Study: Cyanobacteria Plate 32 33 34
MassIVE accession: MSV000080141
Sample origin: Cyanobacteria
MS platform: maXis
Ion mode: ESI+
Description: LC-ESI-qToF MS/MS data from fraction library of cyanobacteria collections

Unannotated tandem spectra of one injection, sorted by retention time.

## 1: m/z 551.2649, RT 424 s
S (>50%): m/z 551.2660
W (<15%): m/z 523.2740 / 534.2600 / 451.2408 / 533.2531 / 421.2413 / 531.2860 / 463.2101 / 449.2249 / 357.2030 / 461.2249 / 524.2817 / 109.0980 / 172.0942

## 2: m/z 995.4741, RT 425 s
S (>50%): m/z 517.2189
M (15-50%): m/z 518.2200 / 457.1978 / 397.1735 / 519.2184
W (<15%): m/z 429.2009 / 458.1996 / 398.1806 / 520.2322 / 430.2054 / 239.1479 / 369.1854 / 399.1762 / 381.2030 / 441.2273 / 459.1942 / 501.2413 / 463.2020 / 321.1819 / 521.2103 / 229.1598 / 515.2355 / 431.2278

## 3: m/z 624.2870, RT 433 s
S (>50%): m/z 622.0275 / 561.2471
M (15-50%): m/z 624.2852 / 562.2500 / 540.0028 / 563.2645
W (<15%): m/z 546.2631 / 621.3775 / 547.2313 / 473.2012 / 313.2739 / 517.2557 / 622.4055 / 477.9955 / 311.9558 / 473.2326 / 573.2505 / 349.9628 / 500.2234 / 574.2537 / 187.0969 / 195.0986 / 455.9761 / 605.2804 / 351.9507 / 331.9459 / 558.0176 / 564.2320

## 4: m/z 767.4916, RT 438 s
S (>50%): m/z 767.4913
M (15-50%): m/z 707.4711
W (<15%): m/z 647.4517 / 708.4716 / 648.4478 / 483.2936 / 709.4691 / 587.4234 / 484.2980 / 423.2676 / 409.2568 / 255.1181 / 646.4789 / 629.4483 / 501.2382 / 507.3357 / 349.2343 / 361.2728 / 765.4302 / 153.0906 / 475.2476 / 573.4027 / 137.0932 / 408.2373 / 689.4565 / 424.2687 / 588.4209 / 485.2999

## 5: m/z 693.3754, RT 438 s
S (>50%): m/z 693.3753
M (15-50%): m/z 127.0356
W (<15%): m/z 171.0637 / 155.0668 / 166.1001 / 691.4680 / 461.2592 / 215.1195 / 243.1185 / 313.2008 / 232.0896 / 380.1997 / 251.1961 / 676.4337 / 199.0925 / 691.4174 / 287.1489 / 568.3320 / 139.0752 / 690.4308 / 216.0942 / 142.0591 / 225.1607 / 377.2417 / 259.1144 / 171.1250 / 189.0917

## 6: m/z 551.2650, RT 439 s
S (>50%): m/z 551.2665
M (15-50%): m/z 549.2423 / 463.2102
W (<15%): m/z 461.2284 / 464.2224 / 450.2019 / 450.2475 / 451.2402 / 460.2421 / 523.2647 / 433.2332

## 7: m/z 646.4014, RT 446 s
S (>50%): m/z 105.0698 / 523.3058 / 644.3957 / 524.3093 / 419.2416
M (15-50%): m/z 628.3693 / 627.3647 / 199.0945 / 315.1805 / 121.0643 / 215.0860 / 133.0870 / 420.2450 / 111.0395 / 127.0360 / 165.0900 / 225.1259 / 106.0742
W (<15%): m/z 413.1846 / 251.1437 / 271.1488 / 629.3687 / 209.1196 / 327.1747 / 131.0833 / 421.2437 / 218.0716 / 269.1480

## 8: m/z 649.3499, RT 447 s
S (>50%): m/z 649.3505
M (15-50%): m/z 199.0932
W (<15%): m/z 127.0350 / 215.0903 / 171.0630 / 142.0611 / 188.0663 / 451.3419 / 111.0416 / 313.2677 / 218.0776 / 453.2218 / 213.1106 / 243.1190 / 156.0765 / 421.2423 / 593.2653 / 152.1133 / 545.2824 / 546.3029 / 647.3839 / 373.1953 / 139.0722 / 487.2029

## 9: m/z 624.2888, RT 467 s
S (>50%): m/z 561.2498 / 624.2888
M (15-50%): m/z 562.2518 / 622.0301
W (<15%): m/z 563.2557 / 517.2568 / 540.0107 / 573.2516 / 533.2504 / 564.2692 / 461.2307 / 518.2611 / 492.2607 / 565.2607 / 313.2743 / 535.2296 / 515.2386 / 605.2784 / 534.2548 / 547.2589 / 460.2268 / 474.1905 / 117.0688 / 566.2758 / 333.9427 / 473.1972 / 290.9222 / 475.9977

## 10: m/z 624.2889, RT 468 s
S (>50%): m/z 561.2498 / 624.2881 / 622.0295
M (15-50%): m/z 562.2498 / 563.2635
W (<15%): m/z 533.2507 / 311.1848 / 393.9671 / 564.2704 / 461.2276 / 547.2625 / 455.9872 / 574.2540 / 465.3560 / 313.2768 / 488.2236 / 521.2532 / 477.9966 / 546.2546 / 517.2593 / 540.0041 / 622.4024 / 239.2333 / 551.0507 / 534.2654 / 535.2527 / 543.2598 / 413.9688

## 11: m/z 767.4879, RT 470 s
S (>50%): m/z 767.4898
M (15-50%): m/z 707.4716
W (<15%): m/z 439.3191 / 647.4600 / 708.4797 / 507.3280 / 353.2671 / 765.5419 / 765.4752 / 709.4728 / 648.4542 / 448.3110 / 573.4274 / 649.4467 / 177.1162 / 710.4995 / 508.3311 / 764.3945 / 147.1180 / 585.4400 / 587.4199 / 629.4311 / 145.1061

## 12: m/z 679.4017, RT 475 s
S (>50%): m/z 149.0597 / 679.4007
M (15-50%): m/z 105.0330 / 497.3046 / 147.0809
W (<15%): m/z 313.2705 / 150.0630 / 498.3093 / 423.1625 / 233.1921 / 277.2133 / 123.0783 / 123.1212 / 105.0699 / 165.0896 / 119.0843 / 164.1193 / 239.2303 / 245.1389 / 663.4164

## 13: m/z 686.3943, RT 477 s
S (>50%): m/z 686.3934
W (<15%): m/z 150.0633 / 353.2666 / 683.3786 / 179.0993 / 273.1800 / 121.1032 / 149.0602 / 273.1409 / 135.0801 / 682.4476

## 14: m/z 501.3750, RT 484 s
S (>50%): m/z 390.3011
M (15-50%): m/z 501.3775 / 233.2269 / 391.3048 / 107.0834
W (<15%): m/z 441.2278 / 381.2019 / 362.3011 / 330.2760 / 321.1799 / 442.2281 / 177.1655 / 285.1411 / 382.2077 / 234.2293 / 131.0879 / 135.1184 / 121.1005

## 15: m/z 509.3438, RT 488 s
S (>50%): m/z 509.3440
W (<15%): m/z 173.0469 / 490.3377 / 166.0667 / 211.1510 / 155.0859 / 375.3137

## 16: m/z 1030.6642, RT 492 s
S (>50%): m/z 975.6046 / 1013.6410 / 599.4899 / 600.4894 / 203.1820 / 149.0952
M (15-50%): m/z 143.0864 / 1030.6626 / 205.1909 / 267.2145 / 291.1936 / 255.2101 / 215.1825 / 173.1286 / 171.1149 / 199.1487 / 617.4987 / 377.3157 / 995.6323 / 953.6091 / 915.5657 / 641.5019 / 916.5990 / 1015.6371 / 609.2723 / 798.5543 / 935.6201 / 151.0790

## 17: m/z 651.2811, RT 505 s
S (>50%): m/z 651.2811
M (15-50%): m/z 531.2388 / 559.2311 / 591.2626 / 485.2258
W (<15%): m/z 649.4065 / 592.2590 / 503.2406 / 541.2224 / 516.2495 / 532.2380 / 515.2380 / 560.2388 / 459.2192 / 649.4798 / 593.2606 / 486.2159 / 561.2454 / 648.4774 / 313.2653 / 460.2243 / 131.0830 / 493.3874 / 159.1138 / 239.1526 / 649.3694

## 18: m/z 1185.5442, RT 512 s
S (>50%): m/z 593.2778
M (15-50%): m/z 594.2800 / 591.2611
W (<15%): m/z 595.2827 / 592.2638 / 589.2447 / 590.2473 / 596.2853

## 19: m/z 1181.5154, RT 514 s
S (>50%): m/z 593.2786
M (15-50%): m/z 594.2800
W (<15%): m/z 589.2446 / 590.2474 / 591.2577 / 595.2825 / 592.2642

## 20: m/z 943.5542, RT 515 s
S (>50%): m/z 539.2421 / 615.2580
M (15-50%): m/z 540.2445 / 616.2599
W (<15%): m/z 541.2442 / 617.2628 / 583.2281 / 584.2296 / 137.0917 / 615.8297 / 189.1646 / 531.3396 / 187.1023

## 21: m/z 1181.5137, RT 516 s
S (>50%): m/z 593.2764
M (15-50%): m/z 594.2791
W (<15%): m/z 589.2433 / 591.2565 / 590.2479 / 595.2814 / 592.2616

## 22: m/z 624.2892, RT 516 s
S (>50%): m/z 622.0271 / 624.2894 / 549.2459
M (15-50%): m/z 550.2461 / 531.2390 / 559.2308 / 521.2572 / 485.2325 / 515.2382 / 560.2400 / 353.9561 / 621.4329 / 331.9525
W (<15%): m/z 308.9415 / 536.2382 / 337.0782 / 561.2429 / 592.2653 / 121.0654 / 591.2621 / 573.2433 / 493.2197 / 457.2363 / 563.2499 / 455.9841 / 486.2045 / 523.2425 / 476.2152

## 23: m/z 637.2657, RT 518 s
S (>50%): m/z 637.2661 / 550.2559
M (15-50%): m/z 552.2692 / 491.2422 / 551.2606 / 501.2287
W (<15%): m/z 492.2419 / 493.2564 / 563.2274 / 635.4187 / 537.2463 / 519.2349 / 479.2429 / 579.2645 / 535.2313 / 549.2429 / 523.2333 / 536.2422 / 553.2672 / 550.3254 / 564.2311 / 607.2595 / 505.2621 / 600.4647 / 502.2328 / 538.2476 / 504.2471 / 143.0864

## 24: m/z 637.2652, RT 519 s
S (>50%): m/z 637.2656 / 550.2566
M (15-50%): m/z 491.2423 / 551.2597
W (<15%): m/z 492.2473 / 552.2663 / 501.2261 / 563.2283 / 535.2303 / 505.2557 / 553.2699 / 493.2547 / 536.2348 / 564.2289 / 474.2385 / 537.2465 / 503.2039 / 503.2326 / 533.2542 / 506.2699 / 547.2286 / 479.2437 / 634.4103 / 502.2325 / 301.2103 / 519.2337 / 538.2466 / 504.2413

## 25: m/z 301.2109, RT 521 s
S (>50%): m/z 301.2104 / 258.2515
M (15-50%): m/z 257.2470 / 240.2398 / 276.2601 / 259.2527
W (<15%): m/z 275.2535 / 239.2366 / 138.1390 / 173.1506 / 136.1228 / 202.1868 / 178.1695 / 103.0765 / 111.1178

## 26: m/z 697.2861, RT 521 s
S (>50%): m/z 697.2830
M (15-50%): m/z 313.2738 / 517.3893 / 581.2380 / 518.3882 / 623.2484 / 279.1591 / 314.2744
W (<15%): m/z 609.2690 / 159.1142 / 145.1003 / 695.4558 / 695.3090 / 624.2547 / 187.1082 / 610.2784 / 523.2385 / 107.0518 / 495.2379 / 582.2421 / 496.2398 / 694.3542 / 135.0811 / 147.0801 / 183.1139 / 519.4012 / 519.2420 / 537.2474

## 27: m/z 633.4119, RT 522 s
S (>50%): m/z 550.2578 / 633.4147
M (15-50%): m/z 491.2448 / 563.2298 / 631.3916 / 631.2507 / 535.2294 / 631.4608
W (<15%): m/z 331.1886 / 357.2047 / 630.4703 / 501.2208 / 161.1330 / 319.2286 / 631.3350 / 537.2214 / 524.2352 / 374.2649 / 555.2398 / 173.1350 / 630.3749 / 492.2494 / 575.2607 / 552.2658 / 630.4356 / 613.2460 / 556.2295 / 313.1991

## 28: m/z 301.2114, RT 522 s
S (>50%): m/z 301.2105 / 258.2515
M (15-50%): m/z 276.2609 / 257.2462 / 240.2399 / 259.2538
W (<15%): m/z 277.2645 / 239.2332 / 143.1031 / 241.2443 / 299.2718 / 117.0968 / 187.1695 / 174.1550 / 275.2560 / 109.1005 / 103.0745 / 252.1054 / 110.1040 / 119.0570 / 238.2284 / 137.1300

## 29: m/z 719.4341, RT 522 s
S (>50%): m/z 719.4313
M (15-50%): m/z 497.3104
W (<15%): m/z 313.2730 / 717.4229 / 717.4599 / 463.1933 / 245.1172 / 145.1020 / 341.2616 / 197.1284 / 498.3100 / 239.2341 / 465.2031 / 716.4888 / 416.2203 / 439.2244 / 475.3217 / 373.2585 / 464.1958 / 518.3972 / 717.3572 / 145.0546 / 127.0425 / 716.4089 / 281.1725 / 465.2932 / 499.3049 / 240.2446

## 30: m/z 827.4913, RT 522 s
S (>50%): m/z 827.4897
M (15-50%): m/z 825.4753 / 782.4504 / 659.3315 / 591.3110
W (<15%): m/z 781.4438 / 700.4085 / 699.4047 / 810.4838 / 741.4201 / 619.3080 / 740.4208 / 824.5222 / 685.3664 / 355.1315 / 739.4056 / 615.3151 / 629.3464 / 565.2925 / 592.3214 / 589.2906 / 603.3140 / 645.4661 / 657.4046 / 808.5028 / 491.2473 / 809.4872 / 445.2559

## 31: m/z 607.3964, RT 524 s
S (>50%): m/z 607.3959 / 550.2554
M (15-50%): m/z 463.2137 / 537.2532 / 435.2164 / 521.2226 / 605.3813 / 551.2659 / 273.1836 / 331.1881 / 333.2015 / 579.2703 / 450.2430 / 549.2441 / 449.2306 / 315.2006 / 477.2243 / 485.2308 / 185.1407 / 109.0673 / 531.2391 / 329.1676 / 436.2195 / 604.4137 / 465.2264 / 534.2592 / 559.2342 / 535.2325

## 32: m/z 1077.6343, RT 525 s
S (>50%): m/z 1077.6343
W (<15%): m/z 1018.6089 / 1019.6288 / 1017.5996 / 615.2618 / 1074.6174 / 1074.6801 / 313.2765 / 600.4928 / 317.1672 / 957.5965 / 1075.6417 / 335.2026 / 485.2791 / 297.2122 / 414.1993

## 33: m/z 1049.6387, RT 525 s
S (>50%): m/z 1049.6403
W (<15%): m/z 989.6210 / 929.6028 / 593.2647 / 117.0689 / 722.5026 / 975.5912 / 187.1486 / 1047.5020 / 1047.5769 / 991.5989 / 539.2565 / 915.5643 / 293.1849 / 273.1930 / 107.0908 / 1029.6250

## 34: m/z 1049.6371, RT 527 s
S (>50%): m/z 1049.6405
W (<15%): m/z 989.6187 / 990.6166 / 929.5990 / 589.2418 / 579.2629 / 915.5759 / 1047.6211 / 975.6049 / 609.4150 / 611.2367 / 290.2014 / 593.2739 / 930.6025 / 440.2123 / 615.2514 / 123.0815 / 639.2829 / 273.1782 / 216.1757 / 713.3869 / 109.1040 / 105.0711 / 149.1011 / 976.6151

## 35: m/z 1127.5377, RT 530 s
S (>50%): m/z 535.2709 / 593.2753
M (15-50%): m/z 536.2747 / 533.2546 / 594.2783
W (<15%): m/z 534.2581 / 537.2760 / 595.2812 / 589.2428 / 538.2799 / 590.2476 / 533.3267 / 591.2545

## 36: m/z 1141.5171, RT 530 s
S (>50%): m/z 593.2756 / 594.2787
M (15-50%): m/z 535.2677
W (<15%): m/z 589.2445 / 595.2819 / 536.2712 / 590.2496 / 533.2531 / 549.2687 / 610.2694 / 592.2661 / 551.2495 / 596.2841 / 587.2273 / 588.2300 / 537.2275 / 571.2362 / 609.4049 / 550.2534 / 609.2753 / 535.3374 / 609.2057 / 534.2583 / 591.2571 / 611.2313

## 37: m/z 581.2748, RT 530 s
S (>50%): m/z 581.2767
M (15-50%): m/z 549.2458 / 550.2554
W (<15%): m/z 476.2221 / 551.2493 / 449.2375 / 477.2231 / 475.2458 / 117.0688 / 421.2338 / 478.2233 / 450.2416 / 373.2106 / 189.1286 / 522.2543 / 553.2750 / 579.3874 / 489.2181 / 579.4262 / 534.2260 / 494.2821 / 535.2289 / 579.2417

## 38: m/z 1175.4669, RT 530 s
S (>50%): m/z 535.2699 / 639.2829
M (15-50%): m/z 536.2729 / 640.2849 / 593.2755
W (<15%): m/z 533.2537 / 589.2420 / 587.2293 / 641.2881 / 534.2579 / 537.2757 / 590.2428 / 581.2753 / 594.2787 / 608.2619 / 580.2601 / 637.2651 / 615.2527 / 638.2731 / 565.2419 / 588.2297 / 566.2469 / 583.3878 / 591.2601 / 538.2803 / 605.2039 / 595.2820 / 571.2350

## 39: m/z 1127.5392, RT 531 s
S (>50%): m/z 535.2704
M (15-50%): m/z 593.2761 / 536.2731 / 594.2772
W (<15%): m/z 533.2524 / 537.2762 / 534.2567 / 595.2822 / 589.2414 / 590.2452 / 538.2798 / 591.2595 / 596.2891 / 592.2600

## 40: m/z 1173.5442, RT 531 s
S (>50%): m/z 535.2707 / 639.2814
M (15-50%): m/z 640.2852 / 536.2731
W (<15%): m/z 641.2867 / 537.2762 / 533.2541 / 534.2568 / 580.2667 / 637.2652 / 607.2542 / 581.2714 / 565.2442 / 538.2772 / 608.2536 / 638.2710

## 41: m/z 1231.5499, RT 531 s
S (>50%): m/z 639.2814 / 593.2740
M (15-50%): m/z 640.2838 / 594.2780 / 535.2686
W (<15%): m/z 641.2889 / 536.2711 / 607.2621 / 608.2630 / 580.2679 / 589.2399 / 595.2837 / 640.3967 / 638.2616 / 596.2822 / 533.2532 / 642.2854 / 581.2615 / 590.2504 / 625.3373

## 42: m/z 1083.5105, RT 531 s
S (>50%): m/z 535.2701
M (15-50%): m/z 536.2731
W (<15%): m/z 533.2526 / 537.2747 / 534.2579 / 1079.6422 / 549.2421 / 205.1162 / 1080.6233 / 1047.6671 / 1078.6476

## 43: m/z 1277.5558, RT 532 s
S (>50%): m/z 639.2822
M (15-50%): m/z 640.2824 / 535.2719
W (<15%): m/z 641.2908 / 536.2722 / 607.2701 / 580.2720 / 537.2803 / 638.2697 / 593.2764 / 175.1143 / 594.2811 / 715.4896 / 565.2516

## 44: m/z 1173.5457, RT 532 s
S (>50%): m/z 535.2706 / 639.2823
M (15-50%): m/z 536.2722 / 640.2836
W (<15%): m/z 641.2859 / 537.2764 / 533.2530 / 534.2577 / 607.2519 / 580.2667 / 638.2673 / 565.2476 / 535.3439 / 637.2612 / 593.2765 / 581.2712 / 642.2895 / 579.2562 / 538.2843

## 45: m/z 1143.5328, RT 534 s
S (>50%): m/z 535.2703
M (15-50%): m/z 609.2695 / 536.2735
W (<15%): m/z 610.2693 / 537.2742 / 593.2800 / 535.3597 / 611.2281 / 557.2474 / 534.2583 / 607.2872 / 594.2825 / 1140.6328 / 1140.7050 / 456.3643 / 533.2606

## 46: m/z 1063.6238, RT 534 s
S (>50%): m/z 535.2697
M (15-50%): m/z 533.2498 / 1063.6271 / 534.2535
W (<15%): m/z 536.2728 / 193.0873 / 1004.5987 / 412.1866 / 593.2667 / 511.3590 / 533.3710

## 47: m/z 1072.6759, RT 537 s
S (>50%): m/z 535.2701
M (15-50%): m/z 536.2705
W (<15%): m/z 1072.6840 / 537.2747 / 159.1162 / 533.2539 / 599.4747 / 147.1187 / 534.2576 / 1017.6165 / 995.6254 / 581.4629 / 133.0986 / 119.0841 / 171.1202 / 1055.6442 / 230.1985 / 977.6169 / 1069.6932 / 121.1050 / 365.3235 / 1037.6421 / 265.1911 / 227.1904 / 379.3273 / 1070.6595 / 617.4854 / 600.5020

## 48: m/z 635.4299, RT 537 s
S (>50%): m/z 565.2441
M (15-50%): m/z 465.2281 / 480.2457 / 521.2500
W (<15%): m/z 479.2445 / 503.2437 / 500.2173 / 550.2558 / 566.2468 / 580.2661 / 501.2265 / 522.2546 / 607.2525 / 633.4116 / 505.2238 / 498.2032 / 504.2418 / 635.4290 / 537.2458 / 485.2374 / 547.2354 / 559.2452 / 301.2149 / 551.4396 / 491.2446 / 499.2191 / 532.2408 / 533.2562

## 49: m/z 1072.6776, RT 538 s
S (>50%): m/z 535.2695 / 536.2729
W (<15%): m/z 1072.6694 / 1017.6160 / 121.1054 / 977.6237 / 171.1184 / 1037.6404 / 537.2712 / 917.6115 / 1056.6572 / 581.4792 / 600.4891 / 599.4836 / 995.6196 / 203.1839 / 1055.6642 / 617.4999 / 1069.6952 / 143.0827 / 618.4980 / 145.0966 / 395.2959 / 133.1032 / 149.1317 / 191.1751 / 215.1777 / 223.1485

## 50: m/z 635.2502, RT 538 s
S (>50%): m/z 565.2442
M (15-50%): m/z 465.2286 / 500.2187
W (<15%): m/z 521.2554 / 480.2490 / 635.2518 / 503.2437 / 479.2403 / 633.4166 / 501.2243 / 492.2582 / 566.2504 / 208.1081 / 522.2465 / 537.2487 / 551.2524 / 536.2332 / 493.2625 / 504.2468 / 532.2372 / 574.4727 / 161.0983 / 452.2170 / 499.2092 / 609.2639 / 633.2377 / 580.2677 / 550.2618

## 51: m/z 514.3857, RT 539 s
S (>50%): m/z 514.3854
M (15-50%): m/z 264.1902
W (<15%): m/z 239.2353 / 265.1948 / 147.1162 / 258.2495 / 257.2454 / 497.4173 / 453.3844 / 208.1307 / 471.3620 / 381.3029 / 109.1005
